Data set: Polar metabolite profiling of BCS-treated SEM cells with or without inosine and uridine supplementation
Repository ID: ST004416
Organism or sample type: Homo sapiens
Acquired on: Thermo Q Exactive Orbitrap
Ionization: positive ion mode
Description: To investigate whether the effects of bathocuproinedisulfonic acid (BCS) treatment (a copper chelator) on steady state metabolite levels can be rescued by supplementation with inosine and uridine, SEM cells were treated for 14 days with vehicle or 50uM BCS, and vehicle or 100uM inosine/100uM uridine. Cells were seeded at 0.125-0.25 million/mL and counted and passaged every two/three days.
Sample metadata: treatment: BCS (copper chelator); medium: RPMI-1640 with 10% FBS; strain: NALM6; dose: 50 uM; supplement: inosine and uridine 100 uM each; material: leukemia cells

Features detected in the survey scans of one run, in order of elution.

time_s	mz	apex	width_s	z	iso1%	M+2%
797	659.824	1.3e5	8	-	-	-
799	714.892	1.8e5	13	-	-	-
799	714.391	9.2e4	22	-	-	-
799	827.754	7.7e4	35	-	-	-
800	994.107	4.9e4	24	-	-	-
801	714.809	2.4e5	23	-	-	-
801	659.746	9.1e4	19	-	-	-
801	779.974	6.4e4	14	-	-	-
801	659.978	6.3e4	17	-	-	-
802	779.517	1.5e5	24	-	-	-
802	779.700	1.3e5	14	-	-	-
802	267.062	5.4e4	16	-	-	-
803	779.335	8.3e4	16	-	-	-
805	169.095	2.0e5	23	-	-	-
805	136.100	1.5e5	19	-	-	-
805	659.670	1.1e5	17	-	-	-
805	779.426	1.1e5	27	-	-	-
805	154.130	7.8e4	17	-	-	-
806	129.102	3.1e5	23	-	-	-
806	84.081	3.0e5	20	-	-	-
806	779.608	1.3e5	19	-	-	-
806	706.224	8.1e4	20	-	-	-
806	358.200	6.1e4	17	-	-	-
807	154.124	2.8e5	19	-	-	-
807	191.077	1.5e5	24	-	-	-
809	90.095	1.4e5	18	-	-	-
809	199.091	8.6e4	23	-	-	-
811	177.109	1.2e5	23	-	-	-
811	214.032	5.1e4	32	-	-	-
813	266.172	6.2e4	66	-	-	-
817	779.882	6.7e4	7	-	-	-
821	386.995	5.2e4	13	-	-	-
821	225.072	5.0e4	17	-	-	-
823	371.021	2.6e5	19	-	-	-
823	779.517	1.5e5	11	-	-	-
823	281.029	6.9e4	26	-	-	-
824	712.218	8.1e4	41	-	-	-
825	70.065	3.4e5	7	-	-	-
825	175.182	2.7e5	4	-	-	-
825	119.085	1.9e5	18	-	-	-
